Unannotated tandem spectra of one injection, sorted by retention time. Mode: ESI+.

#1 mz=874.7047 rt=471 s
[184.0720, 65]
[815.5824, 6]
[815.6119, 4]
[815.6921, 3]
[816.6624, 100]
[835.6837, 3]

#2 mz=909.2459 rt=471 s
[184.0725, 8]
[356.0718, 5]
[371.0997, 8]
[372.0960, 4]
[430.0889, 4]
[445.1082, 4]
[446.1233, 5]
[850.6736, 14]
[851.6686, 100]
[909.2407, 66]

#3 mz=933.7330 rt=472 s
[184.0743, 12]
[815.7119, 3]
[835.6764, 23]
[851.6408, 5]
[851.6977, 9]
[874.6537, 6]
[874.6854, 3]
[875.6793, 100]
[876.6730, 6]
[933.7232, 97]

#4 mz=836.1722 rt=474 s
[652.6000, 37]
[653.6046, 52]
[776.5925, 43]
[777.5966, 100]

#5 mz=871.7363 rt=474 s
[184.0730, 14]
[811.6700, 3]
[813.6857, 100]
[871.7343, 19]

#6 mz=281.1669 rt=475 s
[121.0282, 5]
[122.0311, 4]
[123.0339, 5]
[149.0227, 52]
[150.0257, 79]
[151.0276, 100]
[205.0835, 3]
[206.0877, 4]
[207.0915, 14]
[281.1671, 20]

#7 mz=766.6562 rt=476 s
[184.0760, 3]
[236.2408, 3]
[264.2672, 10]
[581.5459, 1]
[586.5895, 7]
[588.5946, 2]
[604.6227, 1]
[707.5002, 1]
[707.5406, 1]
[766.6489, 100]

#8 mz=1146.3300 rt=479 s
[281.0516, 4]
[341.0176, 4]
[355.0701, 16]
[371.1006, 16]
[429.0889, 14]
[445.1203, 11]
[503.1077, 6]
[519.1380, 2]
[1111.2930, 16]
[1146.3286, 100]

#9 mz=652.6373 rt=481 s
[59.0624, 10]
[355.2878, 47]
[379.2849, 31]
[407.3172, 14]
[435.3457, 14]
[519.4423, 9]
[575.5008, 17]
[617.5480, 19]
[643.5323, 8]
[652.6367, 100]

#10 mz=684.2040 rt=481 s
[207.0322, 3]
[221.0843, 6]
[267.0008, 3]
[281.0513, 4]
[295.1038, 2]
[341.0177, 20]
[355.0707, 14]
[400.9846, 2]
[429.0891, 32]
[684.2040, 100]

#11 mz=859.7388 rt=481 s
[184.0738, 20]
[799.4457, 3]
[800.5227, 2]
[801.6854, 100]
[823.6760, 4]

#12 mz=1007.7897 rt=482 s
[413.2686, 44]
[617.5072, 100]
[824.6841, 3]
[947.6411, 5]
[1007.7912, 51]

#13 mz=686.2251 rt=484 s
[149.0234, 31]
[167.0331, 9]
[279.1611, 35]
[341.0172, 15]
[343.0132, 25]
[355.0651, 16]
[391.2844, 100]
[429.0905, 28]
[430.0858, 15]
[431.0853, 40]

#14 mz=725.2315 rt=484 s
[59.0635, 2]
[327.2415, 2]
[335.1176, 4]
[413.2851, 2]
[542.4840, 3]
[643.5288, 100]
[665.4651, 7]
[665.5175, 6]
[666.4633, 3]
[725.2308, 16]

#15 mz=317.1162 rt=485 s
[98.9765, 2]
[165.1383, 4]
[256.9610, 17]
[257.2682, 10]
[298.9575, 10]
[299.2143, 18]
[300.1508, 4]
[300.2988, 3]
[317.1116, 100]

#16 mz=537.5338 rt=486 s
[59.0612, 9]
[123.1104, 4]
[281.2931, 58]
[282.0547, 6]
[282.2794, 55]
[299.3139, 23]
[537.5407, 100]

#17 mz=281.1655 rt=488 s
[121.0261, 4]
[122.0325, 4]
[123.0338, 4]
[149.0230, 64]
[150.0266, 91]
[151.0278, 100]
[205.0855, 7]
[206.0889, 9]
[207.0922, 21]
[281.1654, 24]

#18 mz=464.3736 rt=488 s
[74.0983, 43]
[149.0231, 6]
[207.0361, 4]
[301.1335, 3]
[431.0819, 5]
[447.1076, 11]
[464.3778, 100]

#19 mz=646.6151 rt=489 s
[262.2500, 12]
[264.2681, 16]
[282.2803, 2]
[610.5916, 6]
[628.5965, 100]
[646.6104, 31]

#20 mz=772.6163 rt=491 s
[184.0717, 17]
[631.5241, 2]
[631.6089, 6]
[772.6134, 100]

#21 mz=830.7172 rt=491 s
[184.0735, 48]
[185.0764, 11]
[265.2666, 8]
[632.6235, 32]
[650.6476, 65]
[668.6558, 94]
[812.6907, 100]
[822.7010, 11]
[823.6726, 11]
[823.7145, 10]

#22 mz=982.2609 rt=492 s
[281.0519, 4]
[297.0820, 2]
[341.0192, 5]
[355.0701, 15]
[371.1016, 17]
[429.0901, 7]
[445.1181, 12]
[503.1086, 2]
[519.1389, 3]
[982.2610, 100]

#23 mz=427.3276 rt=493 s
[118.9201, 4]
[139.1117, 3]
[162.9460, 31]
[185.1179, 10]
[222.0199, 7]
[264.2663, 19]
[315.2728, 4]
[344.9994, 3]
[418.3223, 22]
[427.3268, 100]

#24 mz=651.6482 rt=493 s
[59.0620, 7]
[59.0711, 2]
[593.6076, 8]
[633.6235, 11]
[633.6544, 2]
[651.6539, 100]

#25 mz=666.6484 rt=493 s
[264.2691, 5]
[300.2892, 2]
[337.2775, 4]
[369.3342, 3]
[630.6272, 6]
[631.5632, 15]
[648.6282, 23]
[649.5809, 3]
[664.5143, 2]
[666.6421, 100]

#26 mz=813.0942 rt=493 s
[124.9991, 6]
[184.0733, 100]
[185.0729, 6]
[264.2740, 8]
[628.5308, 6]
[632.6118, 8]
[632.6267, 27]
[634.6495, 8]
[634.6602, 3]
[794.7128, 7]

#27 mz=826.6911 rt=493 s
[184.0717, 31]
[654.5955, 2]
[654.6239, 7]
[655.6271, 3]
[767.6212, 3]
[778.6070, 21]
[779.6202, 3]
[797.6907, 3]
[815.7007, 100]
[816.7106, 21]

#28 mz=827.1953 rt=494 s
[184.0728, 48]
[654.5932, 5]
[654.6221, 16]
[655.6260, 9]
[778.6088, 17]
[779.6169, 28]
[815.7031, 94]
[816.7089, 100]
[817.7134, 9]
[827.1918, 48]

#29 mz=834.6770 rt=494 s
[184.0726, 2]
[361.2747, 4]
[474.3715, 3]
[518.8609, 2]
[614.6240, 3]
[632.6299, 2]
[693.6255, 4]
[805.1401, 5]
[805.6321, 2]
[834.6664, 100]

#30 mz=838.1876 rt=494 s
[654.6161, 39]
[655.6216, 43]
[778.6085, 57]
[779.6125, 100]
[838.1850, 10]

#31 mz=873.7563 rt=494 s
[184.0723, 14]
[815.6997, 100]
[873.7510, 20]

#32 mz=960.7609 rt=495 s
[184.0713, 8]
[665.4783, 4]
[778.5792, 3]
[815.6985, 2]
[837.6755, 11]
[838.6924, 3]
[900.6787, 2]
[900.6978, 3]
[902.6968, 100]
[960.7578, 81]

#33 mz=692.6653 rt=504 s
[59.0644, 2]
[301.1437, 34]
[302.1425, 28]
[369.3532, 2]
[413.2676, 67]
[414.2699, 100]
[674.6586, 2]
[675.5681, 2]
[692.6658, 80]

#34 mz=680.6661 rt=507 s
[59.0626, 11]
[381.3006, 6]
[383.3159, 11]
[407.3131, 6]
[495.2661, 14]
[551.3251, 14]
[575.5016, 8]
[607.3915, 19]
[663.4559, 59]
[680.6671, 100]

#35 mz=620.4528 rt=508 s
[123.0792, 5]
[151.0770, 9]
[165.0901, 5]
[204.0912, 9]
[205.1206, 7]
[397.3531, 5]
[415.3559, 34]
[415.3757, 20]
[526.8959, 6]
[620.4504, 100]

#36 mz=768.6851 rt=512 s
[88.1118, 12]
[184.0722, 9]
[282.2803, 14]
[361.2701, 4]
[389.3032, 10]
[495.3810, 3]
[579.5335, 8]
[627.5268, 6]
[627.5481, 10]
[768.6845, 100]

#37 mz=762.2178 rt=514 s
[184.0732, 14]
[281.0506, 3]
[283.0489, 5]
[343.0103, 3]
[431.0929, 2]
[433.0730, 3]
[505.1093, 3]
[506.1140, 3]
[507.1042, 5]
[762.2241, 100]

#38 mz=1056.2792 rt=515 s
[266.9993, 1]
[281.0509, 3]
[341.0183, 3]
[355.0705, 11]
[371.1008, 15]
[429.0863, 8]
[445.1192, 10]
[503.1085, 1]
[519.1375, 2]
[1056.2791, 100]

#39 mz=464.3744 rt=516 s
[73.8877, 7]
[74.0969, 76]
[341.0183, 8]
[341.0373, 5]
[343.0168, 6]
[429.1111, 8]
[434.3517, 4]
[447.1201, 6]
[447.2940, 6]
[464.3778, 100]

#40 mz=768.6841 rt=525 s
[88.1112, 46]
[89.1149, 5]
[184.0732, 18]
[310.3067, 6]
[310.3233, 4]
[467.3690, 100]
[495.4068, 97]
[579.5358, 88]
[627.5485, 9]
[686.6102, 6]

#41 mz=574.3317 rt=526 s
[149.0227, 52]
[205.0859, 35]
[279.1593, 100]
[296.1903, 4]

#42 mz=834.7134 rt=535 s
[221.0852, 23]
[281.0526, 37]
[282.0518, 26]
[283.0510, 21]
[355.0712, 81]
[356.0728, 56]
[357.0674, 68]
[358.0676, 23]
[505.1104, 19]
[834.7190, 100]

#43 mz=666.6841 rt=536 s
[59.0615, 12]
[265.2759, 15]
[279.2823, 13]
[280.2902, 15]
[298.3123, 10]
[337.2825, 13]
[369.3474, 37]
[630.6545, 23]
[631.5778, 42]
[648.6638, 100]

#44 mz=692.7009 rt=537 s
[59.0618, 8]
[301.1397, 35]
[302.1449, 25]
[413.2669, 63]
[414.2693, 100]
[657.5853, 15]
[675.6345, 4]
[692.6973, 78]

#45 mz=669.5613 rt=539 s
[147.1161, 3]
[243.2082, 3]
[261.2611, 2]
[283.2322, 3]
[301.2186, 6]
[367.3307, 3]
[369.3506, 45]
[634.5780, 2]
[634.6022, 3]
[669.5610, 100]

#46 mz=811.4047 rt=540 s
[184.0720, 16]
[490.4097, 3]
[524.4626, 2]
[538.4618, 4]
[566.4796, 3]
[693.3522, 2]
[709.3815, 28]
[751.6357, 5]
[794.6121, 2]
[811.4059, 100]

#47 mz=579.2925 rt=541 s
[301.1415, 100]
[579.2955, 20]

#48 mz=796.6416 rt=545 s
[161.1328, 2]
[184.0714, 6]
[495.4109, 3]
[501.3904, 3]
[523.3734, 6]
[525.3872, 2]
[573.4934, 21]
[575.4964, 2]
[711.5700, 4]
[796.6390, 100]

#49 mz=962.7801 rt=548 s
[339.2916, 1]
[599.5004, 3]
[601.5184, 17]
[623.5002, 3]
[625.5134, 4]
[645.4806, 2]
[684.6335, 1]
[927.7405, 37]
[945.7380, 2]
[962.7723, 100]

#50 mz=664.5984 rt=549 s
[264.2683, 21]
[367.3365, 13]
[369.3503, 100]
[440.2076, 9]
[495.2630, 13]
[496.2742, 28]
[552.3260, 22]
[608.3904, 32]
[646.6481, 90]
[647.5814, 24]

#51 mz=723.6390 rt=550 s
[59.0622, 8]
[495.2649, 2]
[550.4872, 1]
[551.3380, 1]
[607.4002, 3]
[663.4562, 13]
[706.4619, 1]
[711.5646, 1]
[711.5875, 2]
[723.6410, 100]

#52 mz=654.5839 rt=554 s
[175.1425, 4]
[269.2050, 3]
[269.2223, 5]
[369.3496, 100]
[581.2256, 8]
[619.6170, 4]
[637.2974, 13]
[637.3242, 3]
[637.5523, 21]
[654.5807, 32]

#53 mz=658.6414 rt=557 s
[360.3517, 14]
[369.3532, 8]
[640.6277, 100]
[658.6432, 92]

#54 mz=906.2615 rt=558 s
[221.0838, 4]
[281.0514, 5]
[295.1019, 2]
[341.0176, 6]
[355.0701, 15]
[415.0373, 1]
[429.0888, 21]
[503.1096, 2]
[889.2377, 2]
[906.2600, 100]

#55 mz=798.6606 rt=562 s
[149.0252, 3]
[161.1313, 2]
[184.0709, 4]
[391.2826, 22]
[499.3962, 3]
[501.4022, 6]
[525.3947, 15]
[575.5029, 24]
[577.5261, 3]
[798.6585, 100]

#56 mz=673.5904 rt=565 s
[137.1351, 2]
[161.1291, 4]
[259.2487, 2]
[273.2601, 3]
[305.2452, 8]
[367.3343, 13]
[369.3497, 64]
[370.3513, 2]
[671.4394, 2]
[673.5948, 100]

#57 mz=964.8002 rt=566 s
[601.5231, 8]
[603.5421, 78]
[619.4664, 13]
[627.5483, 10]
[645.4871, 22]
[686.4376, 9]
[686.5583, 8]
[929.7630, 100]
[947.7172, 7]
[947.7831, 31]

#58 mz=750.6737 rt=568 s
[88.1125, 47]
[451.3790, 22]
[453.3937, 11]
[477.3899, 34]
[479.4112, 22]
[491.4149, 10]
[493.4299, 20]
[505.4201, 10]
[521.4537, 13]
[549.4885, 100]

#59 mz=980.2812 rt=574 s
[221.0839, 5]
[281.0512, 11]
[295.1026, 2]
[341.0181, 5]
[355.0704, 11]
[415.0362, 3]
[429.0891, 17]
[503.1076, 15]
[963.2546, 3]
[980.2790, 100]

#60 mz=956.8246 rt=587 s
[88.1148, 6]
[605.5466, 10]
[635.4966, 6]
[635.5219, 6]
[798.6722, 15]
[874.6984, 100]
[898.7086, 24]
[921.7864, 6]
[939.7290, 7]
[947.7044, 17]

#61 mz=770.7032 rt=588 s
[470.4124, 7]
[471.4294, 7]
[495.4280, 11]
[496.4382, 12]
[523.4836, 9]
[552.4978, 10]
[553.4922, 6]
[580.5299, 9]
[581.5303, 13]
[770.7018, 100]

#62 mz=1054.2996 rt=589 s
[221.0838, 5]
[281.0507, 8]
[341.0179, 3]
[355.0699, 17]
[415.0374, 2]
[429.0880, 10]
[503.1061, 9]
[577.1256, 3]
[1037.2764, 4]
[1054.2961, 100]

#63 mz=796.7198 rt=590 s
[496.4408, 6]
[497.4513, 7]
[498.4505, 7]
[499.4518, 4]
[521.4504, 5]
[522.4498, 7]
[523.4546, 6]
[578.5060, 3]
[579.5165, 5]
[796.7191, 100]

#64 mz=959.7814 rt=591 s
[59.0624, 3]
[664.4515, 1]
[857.6849, 1]
[874.7032, 6]
[899.6955, 15]
[900.6707, 2]
[901.7214, 5]
[924.8038, 1]
[959.7893, 100]

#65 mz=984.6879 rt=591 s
[823.6823, 5]
[899.7048, 88]
[902.7159, 3]
[924.7089, 5]
[926.7404, 2]
[940.7068, 5]
[984.6881, 100]

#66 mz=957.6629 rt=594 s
[611.4968, 5]
[611.6010, 4]
[612.4991, 10]
[624.5062, 5]
[823.6977, 7]
[850.7134, 11]
[875.7141, 41]
[899.7070, 100]
[939.8512, 7]
[954.6269, 4]

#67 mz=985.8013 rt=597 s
[59.0624, 2]
[88.1122, 2]
[900.7135, 10]
[925.6899, 12]
[925.7363, 4]
[926.6736, 1]
[926.7050, 1]
[927.7398, 4]
[927.7761, 1]
[985.8085, 100]

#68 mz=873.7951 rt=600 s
[574.4896, 45]
[575.4957, 73]
[576.5017, 85]
[577.5104, 64]
[578.5134, 50]
[598.4931, 26]
[599.4963, 56]
[600.4992, 58]
[601.5095, 24]
[856.7401, 100]

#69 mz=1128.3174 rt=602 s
[221.0843, 4]
[281.0519, 5]
[295.1037, 2]
[341.0183, 3]
[355.0708, 13]
[429.0904, 14]
[503.1088, 5]
[577.1254, 2]
[1111.2933, 5]
[1128.3177, 100]

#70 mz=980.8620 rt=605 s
[102.1287, 14]
[430.0838, 1]
[504.0967, 1]
[599.5125, 1]
[903.7303, 1]
[977.6893, 1]
[980.8539, 100]

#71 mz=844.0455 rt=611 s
[184.0749, 19]
[547.4758, 67]
[549.5007, 100]
[577.5065, 68]
[598.4881, 70]
[811.7495, 20]

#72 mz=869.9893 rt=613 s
[524.4763, 39]
[571.4462, 33]
[572.4664, 74]
[573.4742, 49]
[588.6079, 58]
[589.6086, 79]
[597.4822, 71]
[614.6194, 51]
[782.5750, 67]
[853.7311, 100]

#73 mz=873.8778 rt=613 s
[573.4877, 39]
[574.4906, 56]
[575.5018, 71]
[576.5052, 98]
[577.5181, 38]
[578.5212, 57]
[599.5026, 64]
[600.5060, 92]
[602.5206, 36]
[856.7473, 100]

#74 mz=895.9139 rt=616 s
[88.1133, 74]
[551.5042, 100]
[575.4970, 31]
[580.5391, 36]
[594.8425, 29]
[608.8605, 32]
[623.5042, 61]
[827.6973, 54]
[827.7339, 43]
[879.7341, 48]

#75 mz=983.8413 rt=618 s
[88.1160, 8]
[102.1275, 100]
[103.0887, 6]
[103.1285, 11]
[577.5211, 8]
[589.4828, 6]
[602.5309, 4]
[603.5229, 6]
[625.5129, 4]
[853.7206, 6]

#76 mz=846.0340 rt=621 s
[184.0708, 16]
[238.2416, 37]
[547.4602, 42]
[549.4782, 57]
[550.5026, 43]
[573.4705, 51]
[573.5137, 72]
[575.5117, 58]
[589.5993, 29]
[758.5598, 100]

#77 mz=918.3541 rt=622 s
[612.8864, 28]
[613.8914, 100]
[614.8996, 28]
[615.8984, 2]
[915.4202, 2]
[918.3528, 82]

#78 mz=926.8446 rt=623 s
[578.5213, 20]
[603.5342, 38]
[604.5387, 96]
[605.5432, 100]
[625.5129, 29]
[626.5201, 41]
[627.5278, 55]
[629.5441, 26]
[653.5388, 21]
[909.7838, 79]

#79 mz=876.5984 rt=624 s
[575.5032, 43]
[576.5067, 92]
[577.5110, 100]
[578.5213, 89]
[579.5247, 83]
[601.5200, 38]
[602.5225, 97]
[603.5255, 100]
[605.5416, 12]
[859.7676, 43]

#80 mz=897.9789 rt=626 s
[551.5081, 63]
[576.5189, 42]
[577.5250, 88]
[599.5002, 71]
[600.5091, 92]
[601.5133, 100]
[602.5310, 44]
[610.8774, 38]
[880.7365, 52]
[881.7513, 62]

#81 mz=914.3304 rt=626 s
[592.5381, 2]
[608.8624, 3]
[609.8681, 29]
[610.8737, 31]
[611.8796, 24]
[612.8865, 15]
[613.8928, 6]
[895.8646, 7]
[896.8711, 6]
[914.3301, 100]

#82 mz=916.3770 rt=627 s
[610.8717, 11]
[611.8809, 100]
[612.8870, 93]
[613.8925, 38]
[614.8947, 5]

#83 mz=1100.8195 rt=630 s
[281.0510, 13]
[341.0069, 9]
[355.0725, 29]
[356.0637, 9]
[371.1042, 44]
[429.0841, 14]
[445.1282, 23]
[446.1270, 15]
[503.1017, 11]
[1100.8101, 100]

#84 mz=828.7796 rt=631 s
[524.4777, 2]
[525.4908, 3]
[526.4812, 2]
[527.4833, 2]
[551.5085, 8]
[552.5070, 10]
[553.5102, 27]
[554.5145, 35]
[555.5121, 26]
[828.7772, 100]

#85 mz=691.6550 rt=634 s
[147.1158, 2]
[161.1317, 3]
[369.3521, 71]
[370.3559, 100]
[674.5959, 3]

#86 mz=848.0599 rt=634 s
[548.4759, 57]
[549.4967, 80]
[550.4821, 97]
[550.5023, 45]
[574.4991, 70]
[575.4954, 59]
[575.5237, 58]
[576.5224, 100]
[603.5467, 42]
[830.7474, 42]

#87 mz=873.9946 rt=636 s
[574.4936, 26]
[575.4996, 76]
[576.5073, 100]
[577.5049, 20]
[577.5234, 21]
[578.5251, 14]
[599.5001, 29]
[600.5084, 68]
[601.5199, 53]
[856.7576, 23]

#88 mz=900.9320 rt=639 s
[575.5005, 3]
[577.5237, 6]
[579.5339, 4]
[599.5054, 11]
[601.5164, 100]
[602.5273, 2]
[603.5324, 65]
[605.5406, 3]
[627.5322, 9]
[883.7734, 17]

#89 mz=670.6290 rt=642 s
[136.1183, 2]
[148.1239, 2]
[149.1291, 3]
[162.1362, 2]
[369.3523, 13]
[370.3532, 54]
[371.3598, 80]
[372.3627, 63]
[373.3663, 22]
[670.6332, 100]

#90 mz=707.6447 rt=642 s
[59.0629, 16]
[184.0685, 3]
[184.0738, 1]
[317.1261, 3]
[339.2025, 2]
[369.3388, 5]
[369.3686, 1]
[647.4948, 3]
[690.7142, 4]
[707.6448, 100]

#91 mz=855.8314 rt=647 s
[551.5042, 13]
[552.5070, 34]
[553.5091, 58]
[554.5129, 42]
[579.5305, 14]
[580.5388, 50]
[581.5409, 100]
[582.5444, 88]
[608.5783, 2]
[609.5880, 2]

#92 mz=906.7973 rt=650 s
[577.5179, 29]
[603.5341, 21]
[604.5379, 66]
[605.5433, 89]
[606.5528, 83]
[607.5577, 100]
[608.5698, 14]
[609.5719, 16]
[633.5781, 27]
[889.8140, 9]

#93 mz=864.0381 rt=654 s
[563.5361, 53]
[564.5434, 100]
[565.5501, 3]
[566.5557, 3]
[577.5203, 10]
[578.5192, 22]
[589.5552, 45]
[590.5614, 96]
[604.5412, 7]
[846.8032, 28]

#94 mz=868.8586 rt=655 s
[579.5358, 28]
[580.5391, 91]
[581.5424, 100]

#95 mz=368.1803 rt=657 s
[88.1122, 100]
[89.1152, 49]
[90.1158, 3]
[90.1219, 4]
[161.1321, 4]
[199.9607, 4]
[229.1897, 3]
[281.1672, 3]
[309.9030, 4]
[323.3207, 4]

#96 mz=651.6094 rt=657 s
[81.0704, 3]
[175.1499, 2]
[243.2109, 2]
[287.2748, 2]
[349.3097, 3]
[363.3292, 19]
[369.3542, 25]
[375.3282, 3]
[389.3517, 2]
[651.6074, 100]

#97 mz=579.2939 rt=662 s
[301.1410, 100]
[579.2974, 14]

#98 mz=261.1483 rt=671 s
[54.9840, 11]
[98.9738, 86]
[158.9940, 19]
[159.9977, 6]
[160.0052, 19]
[160.0350, 67]
[160.9806, 26]
[200.9202, 32]
[201.0553, 100]
[242.9734, 31]

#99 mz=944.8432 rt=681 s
[369.3505, 10]
[603.5399, 2]
[623.5834, 20]
[645.6152, 13]
[645.6464, 3]
[647.5784, 5]
[647.6183, 2]
[671.6503, 3]
[927.8723, 6]
[944.8507, 100]

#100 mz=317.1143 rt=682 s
[88.1127, 2]
[98.9778, 2]
[128.9471, 2]
[150.0283, 2]
[220.9209, 1]
[233.1461, 2]
[238.8714, 2]
[256.9619, 9]
[300.2719, 2]
[317.1162, 100]

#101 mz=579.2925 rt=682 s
[301.1405, 100]
[579.2905, 17]

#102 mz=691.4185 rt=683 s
[301.1404, 29]
[369.3529, 8]
[370.3541, 11]
[413.2653, 100]
[691.4164, 38]

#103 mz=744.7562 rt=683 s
[184.0728, 7]
[279.2327, 4]
[298.2708, 3]
[447.4899, 39]
[464.5240, 3]
[603.5262, 6]
[684.4244, 5]
[727.7036, 3]
[727.7325, 61]
[744.7638, 100]

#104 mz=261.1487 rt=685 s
[98.9755, 100]
[141.0025, 17]
[159.0000, 18]
[160.0268, 18]
[160.9906, 18]
[183.9695, 26]
[200.9456, 13]
[201.0517, 27]
[220.0511, 18]
[242.9690, 66]

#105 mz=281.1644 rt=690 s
[121.0288, 4]
[122.0331, 4]
[123.0345, 3]
[149.0233, 57]
[150.0263, 78]
[151.0280, 100]
[205.0846, 3]
[206.0890, 8]
[207.0915, 18]
[281.1657, 22]

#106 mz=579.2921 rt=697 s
[301.1414, 100]
[579.2924, 21]

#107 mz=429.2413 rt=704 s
[163.1093, 15]
[165.0903, 81]
[175.1116, 6]
[177.0917, 11]
[191.1086, 9]
[205.1214, 11]
[219.1373, 7]
[401.3525, 6]
[411.3631, 10]
[429.2398, 100]

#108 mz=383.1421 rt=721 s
[301.1406, 100]
[383.1451, 10]

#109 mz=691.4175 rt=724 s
[301.1400, 32]
[369.3517, 3]
[370.3547, 4]
[413.2668, 100]
[691.4174, 39]

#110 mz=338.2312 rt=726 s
[59.0622, 100]
[60.0654, 14]
[60.0825, 32]
[88.1130, 7]
[149.0252, 8]
[227.0040, 4]
[277.9440, 3]
[279.1604, 8]
[303.3153, 4]
[321.3141, 7]

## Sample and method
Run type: pooled QC
Method: reversed-phase LC-MS QTOF positive mode
Study: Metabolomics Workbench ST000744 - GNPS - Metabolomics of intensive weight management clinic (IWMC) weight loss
